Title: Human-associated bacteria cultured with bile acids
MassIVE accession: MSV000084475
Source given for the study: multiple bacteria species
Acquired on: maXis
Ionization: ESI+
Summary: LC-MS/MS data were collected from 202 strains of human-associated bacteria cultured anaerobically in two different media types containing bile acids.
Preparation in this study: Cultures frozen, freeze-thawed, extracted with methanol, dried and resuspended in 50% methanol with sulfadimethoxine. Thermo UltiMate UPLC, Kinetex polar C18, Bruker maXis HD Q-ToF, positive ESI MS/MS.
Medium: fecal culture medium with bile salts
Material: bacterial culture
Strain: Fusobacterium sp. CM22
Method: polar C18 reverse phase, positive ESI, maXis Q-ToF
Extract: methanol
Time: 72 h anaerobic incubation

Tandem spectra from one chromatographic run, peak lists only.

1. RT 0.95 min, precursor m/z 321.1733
masses: [86.0966, 98.0601, 112.0887, 116.0725, 117.0648, 127.0877, 129.1045, 136.0744, 141.1051, 155.0826, 157.0977, 158.0909, 175.1183, 215.1153, 233.1276, 239.0368, 244.1666, 249.1464, 255.1447, 257.0508, 260.1406, 261.1229, 262.1271, 272.1706, 295.1487, 303.1465, 312.1722, 321.1706]
heights: [86, 70, 107, 91, 104, 180, 77, 53, 88, 130, 69, 64, 86, 58, 250, 70, 64, 301, 273, 53, 72, 1000, 182, 86, 77, 53, 74, 161]

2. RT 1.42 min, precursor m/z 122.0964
masses: [77.0379, 78.0429, 79.0538, 80.0519, 87.9913, 95.0472, 96.9954, 98.9153, 102.9420, 103.0545, 104.0564, 105.0447, 105.0705, 106.0404, 106.0738]
heights: [553, 86, 435, 83, 42, 76, 48, 36, 39, 578, 95, 32, 1000, 33, 101]

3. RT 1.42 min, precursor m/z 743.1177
masses: [105.0678, 111.0990, 122.0974, 124.1061, 165.0179, 166.1230, 175.1200, 279.0936, 281.0366, 321.0636, 357.1724, 382.0537, 389.1731, 408.0443, 427.1035, 477.2150, 512.0793, 520.2192, 533.1093, 541.0835, 554.7723, 564.0903, 593.1160, 622.0302, 623.0325, 633.8557, 699.7036, 726.7074]
heights: [146, 50, 337, 57, 48, 42, 52, 35, 50, 45, 35, 40, 40, 50, 41, 40, 38, 37, 41, 36, 48, 39, 49, 1000, 294, 36, 48, 42]

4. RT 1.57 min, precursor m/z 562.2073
masses: [97.0281, 115.0372, 131.0586, 141.1073, 150.0469, 166.0867, 173.0611, 185.0514, 198.0953, 201.1232, 204.0934, 234.1156, 239.1071, 244.0930, 253.1307, 262.1040, 280.1183, 281.1183, 286.8679, 324.0148, 357.9980, 364.1396, 382.0252, 392.8120, 412.1631, 419.7118, 473.2489, 499.7983]
heights: [89, 78, 80, 82, 74, 115, 56, 61, 113, 114, 60, 223, 59, 91, 71, 173, 1000, 158, 56, 64, 60, 59, 81, 64, 82, 60, 60, 58]

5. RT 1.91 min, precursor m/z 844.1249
masses: [82.0416, 152.0571, 166.0900, 221.0993, 244.0943, 252.0760, 312.0536, 403.1638, 440.1771, 487.0129, 490.0811, 540.0068, 558.0087, 558.6533, 561.7065, 599.0315, 622.0226, 623.0389, 623.2133, 624.0327, 637.0123, 647.0841, 653.2689, 671.4539, 673.2689, 730.1683, 743.2896, 828.9758]
heights: [37, 67, 53, 55, 44, 41, 39, 42, 46, 55, 54, 114, 45, 53, 38, 45, 1000, 202, 43, 66, 54, 43, 54, 56, 39, 44, 39, 58]

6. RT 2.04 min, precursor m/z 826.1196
masses: [146.0590, 188.0717, 189.0714, 205.0984, 622.0276, 623.0308]
heights: [50, 296, 49, 197, 1000, 134]

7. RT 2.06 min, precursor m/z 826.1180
masses: [188.0705, 189.0754, 205.0969, 540.0038, 622.0298, 623.0292]
heights: [332, 47, 157, 33, 1000, 167]

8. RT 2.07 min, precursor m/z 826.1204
masses: [188.0711, 189.0730, 205.0961, 622.0290, 623.0298, 624.0314]
heights: [313, 40, 117, 1000, 177, 30]

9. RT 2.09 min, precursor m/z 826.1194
masses: [188.0713, 189.0734, 205.0969, 622.0280, 623.0321]
heights: [413, 43, 117, 1000, 166]

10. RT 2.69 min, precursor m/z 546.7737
masses: [84.0797, 86.0964, 104.0525, 129.1034, 146.0603, 159.0921, 171.0761, 183.1506, 188.0717, 189.0765, 205.0983, 206.0984, 211.1450, 217.0850, 240.1342, 316.1352, 318.1811, 345.1790, 374.1866, 387.1857, 415.2348, 428.2148, 446.2241, 462.2397, 529.2651]
heights: [122, 112, 135, 117, 109, 177, 34, 233, 1000, 172, 317, 48, 210, 34, 37, 39, 131, 36, 55, 35, 90, 64, 64, 50, 75]

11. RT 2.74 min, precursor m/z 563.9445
masses: [86.0946, 104.0534, 120.0788, 129.1036, 130.0940, 131.1117, 146.0564, 159.0950, 183.1502, 184.1441, 188.0705, 189.0709, 197.1632, 205.1016, 208.1394, 211.1455, 215.1422, 233.1241, 240.1405, 267.1541, 268.1685, 304.1518, 341.1556, 344.6565, 361.1762, 388.1731, 460.2334, 508.7420]
heights: [250, 132, 149, 256, 168, 184, 153, 155, 583, 210, 1000, 128, 136, 149, 132, 222, 214, 143, 147, 184, 260, 136, 159, 130, 157, 134, 157, 157]

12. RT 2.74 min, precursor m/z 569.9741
masses: [110.0730, 120.0800, 129.1012, 143.1178, 169.0953, 183.1468, 186.1215, 189.0972, 198.1141, 205.0969, 212.1033, 213.1236, 215.1370, 217.1342, 219.1501, 228.1246, 229.1210, 245.1340, 247.1513, 291.0762, 336.6707, 359.1997, 359.2306, 370.2099, 410.1768, 426.1432, 463.2858, 542.3226]
heights: [219, 1000, 164, 167, 400, 197, 520, 181, 169, 192, 186, 581, 214, 517, 786, 178, 178, 428, 169, 186, 178, 319, 178, 194, 306, 192, 186, 239]

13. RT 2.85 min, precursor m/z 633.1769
masses: [84.0824, 86.0941, 115.0860, 120.0836, 129.0519, 153.0232, 175.0024, 177.0589, 185.0411, 201.0030, 226.1264, 261.1623, 269.0444, 284.1239, 303.0878, 304.0900, 312.1901, 325.0674, 331.0982, 369.2149, 377.0465, 395.0595, 398.1859, 475.0795, 483.1115, 487.1150, 631.1632, 633.1812]
heights: [15, 28, 18, 34, 12, 12, 16, 13, 13, 14, 24, 14, 12, 19, 58, 32, 13, 39, 113, 14, 16, 12, 14, 13, 63, 32, 59, 1000]

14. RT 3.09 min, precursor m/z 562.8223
masses: [118.0873, 120.0801, 167.1161, 171.1491, 197.1281, 199.1102, 199.1467, 227.1032, 229.1148, 245.1324, 263.1384, 278.1849, 326.1708, 342.1817, 344.1854, 345.1870, 357.1869, 427.2629, 455.2681, 456.2691, 467.8637, 468.2609, 472.2845, 485.1541, 486.2594, 500.3402, 555.3408, 560.3167]
heights: [386, 176, 179, 1000, 255, 286, 362, 900, 462, 456, 298, 219, 331, 784, 684, 462, 219, 453, 653, 629, 185, 237, 195, 179, 185, 204, 176, 198]

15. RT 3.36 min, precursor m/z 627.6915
masses: [86.0948, 103.0551, 109.1030, 136.0770, 169.1411, 181.0987, 196.0761, 201.1323, 231.1732, 242.1169, 257.1660, 272.1009, 275.1043, 292.1310, 294.1561, 326.1671, 422.1841, 443.0484, 446.5232, 478.8654, 504.8736, 512.3199, 515.8396, 542.0056, 600.3029, 617.2939, 624.0305, 625.0390]
heights: [172, 97, 97, 198, 129, 112, 93, 123, 93, 93, 92, 90, 107, 166, 90, 92, 131, 92, 93, 110, 93, 97, 125, 129, 122, 174, 1000, 574]

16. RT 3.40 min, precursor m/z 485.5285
masses: [87.0971, 150.9827, 156.0778, 171.0926, 174.0983, 252.9408, 261.9775, 311.0804, 312.0852, 313.0807, 315.1188, 333.0684, 349.0359, 350.0442, 356.0515, 357.0606, 366.8881, 367.0439, 369.0412, 385.0486, 386.0510, 387.0446, 403.0659, 425.2134, 439.0685, 445.9801, 446.8564, 475.5221]
heights: [103, 118, 201, 146, 111, 128, 116, 488, 181, 128, 113, 206, 188, 143, 121, 106, 103, 234, 153, 1000, 713, 103, 141, 128, 106, 108, 108, 141]

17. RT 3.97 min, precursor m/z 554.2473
masses: [174.9769, 204.0996, 220.8667, 268.0197, 287.1300, 307.9934, 329.2763, 359.1920, 400.9824, 402.8926, 413.2670, 414.2744, 417.1723, 433.8789, 462.7059, 466.0474, 476.4596, 484.2675, 500.1975, 518.2239, 519.2155, 520.2291, 527.1557, 536.2311, 537.2336, 537.7372, 538.2382, 554.2451]
heights: [19, 17, 18, 18, 17, 15, 23, 14, 23, 24, 33, 14, 27, 18, 21, 21, 23, 22, 16, 59, 18, 17, 26, 139, 38, 19, 78, 1000]

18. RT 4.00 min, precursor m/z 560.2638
masses: [121.0901, 143.1131, 150.1001, 155.1200, 172.9572, 198.1718, 229.0401, 229.1105, 287.0002, 289.8742, 298.7937, 302.3780, 322.9891, 337.2596, 366.0811, 390.0599, 445.1652, 471.8781, 475.1061, 503.6879, 535.2081, 539.9154, 552.2321, 554.2495, 555.2535, 557.2447, 558.2405, 560.2682]
heights: [33, 25, 29, 23, 38, 21, 31, 23, 26, 23, 23, 38, 26, 52, 26, 33, 30, 28, 25, 29, 22, 37, 25, 100, 40, 27, 169, 1000]

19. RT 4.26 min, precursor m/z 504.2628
masses: [80.9485, 115.9604, 133.1049, 181.9730, 266.8717, 278.1334, 301.1300, 313.8278, 314.1070, 348.0249, 378.4491, 394.2700, 398.9480, 407.2451, 413.2548, 422.2247, 424.2513, 431.7448, 439.2150, 442.2650, 456.2499, 460.2608, 463.0079, 468.2458, 486.2525, 487.2531, 488.2880, 504.2655]
heights: [17, 20, 20, 16, 17, 18, 32, 16, 21, 21, 18, 16, 16, 18, 18, 24, 25, 17, 16, 16, 17, 25, 16, 49, 205, 24, 16, 1000]

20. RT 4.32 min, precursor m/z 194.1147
masses: [77.0367, 79.0542, 84.9603, 90.9029, 98.9855, 106.0747, 107.0484, 111.0537, 113.9419, 118.0735, 123.9649, 128.9507, 130.8868, 135.0449, 136.0467, 146.0892, 154.9446, 184.9322]
heights: [68, 64, 97, 73, 59, 62, 1000, 64, 86, 81, 79, 66, 68, 716, 105, 66, 48, 51]

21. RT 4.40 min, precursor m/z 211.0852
masses: [84.9606, 110.9751, 130.9357, 133.0263, 136.9552, 141.9397, 143.0022, 147.1155, 150.0599, 153.9526, 159.9651, 167.0537, 167.9521, 168.9766, 169.0755, 182.9961, 183.1401, 186.9581, 193.0785, 211.0888]
heights: [131, 111, 135, 62, 95, 135, 75, 102, 58, 44, 73, 93, 73, 75, 277, 100, 73, 95, 117, 1000]

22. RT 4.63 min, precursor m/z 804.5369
masses: [85.0760, 113.9675, 166.9419, 186.1256, 221.1316, 272.8938, 299.8287, 325.0886, 335.0654, 340.1675, 379.8372, 385.1787, 414.0714, 452.2970, 478.7642, 494.7455, 494.9429, 520.2661, 575.6587, 576.8367, 603.0792, 622.0282, 638.7880, 643.1625, 647.1945, 684.8899, 709.7033, 804.5349]
heights: [98, 107, 144, 112, 86, 70, 65, 88, 77, 74, 98, 77, 107, 95, 70, 88, 121, 95, 81, 93, 70, 95, 77, 79, 79, 128, 107, 1000]

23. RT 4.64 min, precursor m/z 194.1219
masses: [80.9463, 83.9277, 98.0595, 107.0481, 108.0527, 113.9618, 116.9652, 119.0867, 128.9491, 135.0444, 136.0451, 147.0971, 154.0701, 158.9922, 166.9093, 167.0785, 169.9555, 170.9116, 188.9240, 190.0118]
heights: [56, 65, 63, 858, 140, 58, 55, 114, 65, 1000, 210, 61, 84, 73, 55, 82, 58, 92, 60, 75]

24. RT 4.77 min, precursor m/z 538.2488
masses: [104.0730, 115.9582, 147.0666, 184.0733, 185.0718, 223.0465, 292.9157, 309.0112, 331.0376, 336.3614, 346.0948, 348.8362, 358.0475, 366.4538, 372.0684, 374.9715, 412.3250, 423.2056, 432.7161, 443.5303, 502.2247, 503.2209, 512.5685, 518.3200, 520.2425, 521.2363, 522.2505, 538.2490]
heights: [50, 61, 76, 206, 82, 60, 108, 53, 53, 52, 69, 118, 47, 71, 61, 64, 71, 50, 72, 95, 98, 98, 58, 50, 430, 50, 87, 1000]

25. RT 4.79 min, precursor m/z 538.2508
masses: [129.0641, 167.0856, 171.0734, 184.0726, 200.9268, 269.9454, 313.0042, 343.1506, 351.1143, 364.8749, 380.8324, 394.0739, 396.8123, 407.8148, 408.9640, 434.9883, 447.0128, 486.2550, 502.2354, 502.2980, 503.2283, 504.2510, 515.8691, 520.2407, 521.2506, 521.6923, 534.0697, 538.2501]
heights: [66, 43, 34, 150, 40, 34, 34, 35, 38, 48, 54, 37, 49, 39, 34, 38, 41, 44, 139, 35, 48, 46, 51, 425, 35, 37, 38, 1000]

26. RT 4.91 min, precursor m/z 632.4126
masses: [337.2529, 355.2634, 356.2673, 357.2717, 373.2725, 374.2767, 410.2576, 428.2679, 429.2308, 431.2778, 447.2442, 465.2540, 466.2563, 467.2536, 483.2593]
heights: [59, 1000, 282, 75, 199, 94, 39, 34, 33, 101, 224, 230, 93, 31, 40]

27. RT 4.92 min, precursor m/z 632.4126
masses: [337.2538, 355.2628, 356.2690, 373.2773, 374.2781, 391.2905, 401.7595, 428.2612, 428.7750, 431.2775, 432.2818, 435.2532, 447.2403, 465.2499, 466.2592, 483.2554]
heights: [62, 1000, 219, 269, 91, 42, 42, 37, 48, 145, 32, 36, 133, 204, 80, 60]

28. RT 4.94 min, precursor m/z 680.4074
masses: [95.0831, 259.1805, 310.1111, 319.2502, 337.2552, 355.2650, 356.2669, 373.2741, 374.2802, 392.2553, 410.2649, 411.2541, 419.7869, 420.2639, 431.2835, 437.2760, 445.1512, 447.2446, 465.2005, 465.2542, 466.2616, 501.2612, 547.2455, 623.9350, 632.4084, 633.9214, 651.3696, 667.6930]
heights: [53, 65, 60, 68, 83, 1000, 406, 501, 122, 51, 55, 52, 77, 52, 77, 116, 52, 126, 66, 261, 94, 57, 59, 85, 90, 53, 54, 52]

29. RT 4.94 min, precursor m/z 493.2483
masses: [99.0430, 212.1197, 213.1638, 284.1441, 326.2263, 339.8415, 355.2679, 393.2120, 411.2254, 413.1021, 415.2500, 417.2404, 419.2381, 429.2308, 429.7356, 430.2396, 431.2749, 432.2778, 447.2399, 447.7471, 448.2444, 449.2507, 465.2509, 466.2540, 483.2617, 484.2754, 489.2788, 490.2329]
heights: [60, 60, 65, 72, 68, 81, 102, 185, 216, 62, 63, 83, 84, 160, 68, 166, 531, 208, 782, 62, 202, 86, 1000, 284, 196, 109, 103, 82]

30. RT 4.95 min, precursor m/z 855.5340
masses: [84.0812, 115.0465, 155.0928, 249.0316, 355.2642, 356.2631, 373.2656, 414.2391, 414.2959, 415.3131, 417.2446, 426.1996, 437.2893, 447.2414, 448.2480, 451.1801, 453.2554, 455.7167, 465.2534, 466.2527, 483.2649, 484.2725, 644.9731, 651.3752, 651.8978, 729.3928, 773.7484, 855.5297]
heights: [53, 47, 53, 51, 104, 72, 57, 56, 145, 65, 68, 56, 53, 503, 215, 60, 78, 56, 994, 422, 173, 106, 53, 79, 89, 50, 73, 1000]

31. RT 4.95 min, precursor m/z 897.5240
masses: [80.9473, 169.0998, 185.1395, 227.1044, 355.2613, 373.2809, 374.2903, 420.1618, 431.2773, 432.2792, 453.2562, 454.2637, 489.2346, 490.2391, 491.2343, 492.2352, 493.3186, 521.6603, 541.6815, 662.3743, 802.3867, 856.5361, 857.5264, 859.5225, 862.5540]
heights: [56, 31, 34, 31, 69, 125, 36, 36, 193, 82, 114, 42, 1000, 244, 319, 77, 31, 34, 34, 46, 36, 43, 40, 37, 42]

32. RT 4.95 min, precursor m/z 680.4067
masses: [231.1813, 245.1557, 355.2643, 356.2673, 373.2718, 374.2859, 375.2768, 410.2634, 428.2750, 431.2773, 432.2878, 434.1851, 437.2733, 437.7706, 441.3167, 447.2369, 465.2507, 466.2544, 545.2209, 545.2547, 546.1956, 548.2945, 596.3881, 601.8376, 615.3670, 623.4078, 633.3782, 651.3668]
heights: [63, 54, 1000, 366, 263, 143, 68, 53, 76, 69, 72, 53, 50, 109, 63, 61, 201, 58, 81, 49, 62, 57, 49, 54, 55, 83, 117, 158]

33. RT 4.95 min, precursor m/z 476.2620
masses: [133.1082, 145.0983, 244.1686, 247.1707, 253.1923, 257.0521, 261.1854, 337.2621, 353.2970, 355.2639, 356.2650, 357.2710, 373.2786, 401.7583, 429.2349, 431.2771, 432.2878, 433.2809, 437.2169, 438.1863, 442.3819, 443.2205, 447.2414, 448.2462, 456.2504, 456.5216, 465.2485, 466.2522]
heights: [63, 62, 53, 50, 54, 62, 118, 60, 67, 1000, 572, 64, 105, 57, 66, 75, 48, 148, 50, 57, 57, 62, 356, 167, 101, 49, 951, 137]

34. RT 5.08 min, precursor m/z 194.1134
masses: [84.9381, 84.9612, 85.9429, 92.9004, 105.0689, 107.0502, 110.9089, 118.9206, 128.9735, 134.9284, 135.0443, 152.9089, 168.9476, 182.1100]
heights: [50, 70, 59, 53, 100, 264, 43, 36, 55, 60, 1000, 50, 47, 44]

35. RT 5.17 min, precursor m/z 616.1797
masses: [109.0974, 116.9974, 140.0676, 229.9812, 230.9240, 233.0096, 309.0116, 335.8168, 349.9660, 375.8349, 393.9837, 415.9792, 458.0029, 467.7563, 475.9830, 477.9969, 487.1042, 489.0575, 495.4733, 522.4277, 529.0212, 540.0045, 548.0911, 557.1618, 558.1666, 565.7605, 578.3088, 616.1763]
heights: [288, 288, 353, 374, 317, 446, 353, 288, 281, 295, 317, 317, 619, 475, 460, 367, 288, 302, 295, 475, 338, 712, 439, 906, 496, 288, 295, 1000]

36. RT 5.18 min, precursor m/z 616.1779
masses: [85.0774, 90.9761, 95.0866, 226.9112, 294.9211, 300.9098, 349.9616, 351.9580, 390.8634, 393.9660, 401.1791, 413.9827, 422.8429, 424.3824, 427.2117, 434.7313, 477.9875, 489.2079, 497.1421, 509.0623, 535.7247, 540.0079, 556.1581, 557.0032, 557.1655, 558.0182, 558.1678, 560.7830]
heights: [289, 265, 265, 397, 259, 295, 386, 699, 325, 500, 416, 584, 319, 271, 283, 380, 614, 277, 434, 265, 265, 982, 410, 440, 813, 548, 1000, 265]

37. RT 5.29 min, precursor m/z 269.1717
masses: [97.9978, 101.0579, 102.1241, 112.9211, 123.0433, 126.9630, 130.9884, 164.9831, 184.2014, 186.2215, 187.1124, 187.2284, 192.0500, 195.1032, 203.8941, 210.9404, 212.0413, 219.8165, 221.9435, 228.9675, 229.0842, 230.9632, 241.2290, 243.0385, 248.9981, 267.1573]
heights: [76, 65, 74, 82, 95, 78, 76, 80, 78, 1000, 71, 149, 87, 110, 97, 69, 102, 87, 102, 63, 78, 125, 108, 102, 82, 76]

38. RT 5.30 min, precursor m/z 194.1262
masses: [96.9976, 107.0494, 107.9747, 107.9934, 109.0985, 118.9206, 130.9328, 135.0443, 135.0921, 136.0493, 136.9553, 146.9691, 151.0647, 153.1433, 169.9126]
heights: [45, 754, 130, 36, 55, 151, 52, 1000, 55, 187, 59, 64, 134, 73, 66]

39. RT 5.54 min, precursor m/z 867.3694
masses: [453.1673, 454.1715, 455.1690]
heights: [1000, 229, 128]

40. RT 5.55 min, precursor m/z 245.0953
masses: [81.0731, 84.9604, 107.0872, 108.9609, 110.9739, 114.0345, 114.9690, 122.9791, 124.0765, 127.0053, 128.9944, 132.0450, 133.9768, 135.0805, 136.0918, 140.9877, 143.0380, 151.0540, 152.9882, 155.0535, 158.9996, 163.0001, 175.1005, 187.1090, 192.8772, 221.0539, 235.0069, 243.1338]
heights: [125, 172, 213, 102, 117, 89, 109, 89, 83, 83, 92, 149, 77, 1000, 94, 217, 85, 96, 81, 117, 149, 87, 91, 94, 92, 77, 79, 85]

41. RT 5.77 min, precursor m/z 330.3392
masses: [76.9270, 84.0434, 85.0288, 112.9233, 135.9641, 137.9623, 149.1320, 168.8618, 187.0379, 190.0524, 211.0883, 212.9168, 214.8869, 224.9412, 225.1095, 227.1193, 247.0607, 253.0491, 261.8670, 261.9262, 263.8976, 269.1318, 270.9200, 285.8812, 312.3267, 319.8364, 325.8707, 330.3356]
heights: [76, 58, 66, 76, 55, 60, 75, 51, 93, 65, 71, 71, 75, 63, 60, 109, 53, 66, 53, 68, 53, 75, 86, 60, 106, 73, 60, 1000]

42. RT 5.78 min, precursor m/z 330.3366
masses: [84.9602, 88.0761, 95.0105, 97.9732, 99.9782, 106.0841, 128.8928, 176.9335, 194.9784, 196.0294, 207.9249, 210.1219, 213.0795, 237.8802, 237.9032, 238.8615, 241.1354, 254.1130, 256.8864, 258.1722, 271.1043, 287.1344, 288.0220, 293.9093, 305.8007, 306.6942, 312.3316, 330.3341]
heights: [85, 132, 82, 115, 101, 134, 77, 92, 70, 70, 89, 73, 94, 80, 77, 75, 89, 75, 75, 78, 73, 104, 71, 94, 73, 106, 132, 1000]

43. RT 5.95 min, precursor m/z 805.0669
masses: [357.2792, 415.2827, 416.2867, 433.2927, 434.2964, 608.4220, 608.9218]
heights: [66, 1000, 210, 185, 38, 52, 40]

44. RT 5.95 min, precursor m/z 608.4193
masses: [195.1395, 221.1526, 275.2000, 339.2676, 357.2806, 358.2828, 359.2861, 403.2683, 412.2694, 412.7759, 413.2340, 431.2491, 432.2526, 449.2576, 450.2618, 467.2673, 468.2657]
heights: [30, 35, 38, 73, 1000, 289, 46, 48, 49, 31, 31, 164, 62, 271, 48, 168, 34]

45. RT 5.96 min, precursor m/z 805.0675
masses: [357.2792, 415.2827, 416.2862, 433.2932, 434.2954, 608.4195, 608.9209]
heights: [70, 1000, 221, 171, 31, 64, 43]

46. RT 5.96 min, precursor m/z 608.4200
masses: [175.1502, 261.1853, 339.2697, 357.2795, 358.2825, 394.2628, 403.2703, 412.7765, 431.2488, 432.2500, 449.2590, 450.2610, 467.2644, 468.2682, 608.4174]
heights: [39, 42, 53, 1000, 260, 40, 50, 32, 115, 56, 273, 93, 126, 36, 31]

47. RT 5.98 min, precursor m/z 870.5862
masses: [155.0092, 198.0512, 216.0640, 306.2760, 337.2739, 338.2785, 339.2786, 411.2030, 417.2376, 460.2818, 461.2834, 473.2348, 475.2386, 476.3033, 478.2933, 479.2913, 480.2993]
heights: [50, 43, 33, 69, 1000, 150, 59, 31, 49, 215, 78, 42, 78, 36, 804, 123, 55]

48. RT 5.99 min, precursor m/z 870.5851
masses: [155.0124, 216.0658, 263.2370, 306.2798, 337.2764, 338.2809, 339.2843, 357.2893, 417.2421, 437.2720, 460.2839, 461.2878, 465.1908, 473.2479, 474.2412, 475.2368, 476.2904, 478.2934, 479.2983, 480.2984, 481.7286, 673.3959]
heights: [54, 67, 73, 56, 1000, 279, 36, 61, 40, 67, 261, 96, 49, 60, 46, 111, 41, 928, 176, 51, 31, 33]

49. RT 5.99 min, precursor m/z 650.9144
masses: [145.0520, 243.2145, 255.1586, 259.1259, 261.1809, 262.0747, 357.2833, 358.2834, 415.2829, 439.7166, 449.2560, 454.7777, 455.1840, 455.2683, 455.3099, 455.7723, 456.1849, 456.7480, 460.2757, 473.1984, 474.2071, 486.2983, 516.2380, 522.2636, 591.8770, 617.8622, 627.8822, 637.1337]
heights: [113, 94, 125, 111, 84, 137, 745, 233, 125, 111, 118, 397, 226, 560, 115, 332, 84, 99, 82, 1000, 329, 135, 274, 101, 101, 91, 118, 82]

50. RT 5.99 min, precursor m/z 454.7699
masses: [81.0694, 93.0684, 119.0852, 121.1012, 124.1262, 140.0742, 150.1372, 199.1300, 211.1447, 215.1803, 217.1959, 275.2086, 295.0686, 321.2528, 339.2708, 357.2785, 358.2794, 411.7649, 415.2819, 416.2855, 417.2928, 431.2516, 433.2997, 434.2926, 435.2917, 449.2570]
heights: [32, 58, 33, 81, 32, 35, 48, 32, 32, 42, 32, 52, 32, 34, 52, 482, 125, 50, 1000, 194, 40, 90, 112, 56, 32, 86]

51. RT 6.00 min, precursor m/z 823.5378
masses: [83.0836, 95.0868, 109.1030, 133.0656, 168.0388, 357.2781, 415.2866, 416.2816, 431.2424, 432.2485, 437.2106, 437.2719, 445.1478, 449.2599, 450.2615, 467.2643, 468.2683, 495.2682, 498.2267, 584.1453, 609.8843, 627.3851, 627.8986, 628.9104, 651.6065, 667.7065, 734.5433, 823.5364]
heights: [56, 76, 54, 60, 65, 60, 115, 59, 380, 185, 89, 196, 65, 491, 216, 202, 83, 54, 54, 55, 72, 62, 138, 67, 61, 59, 75, 1000]
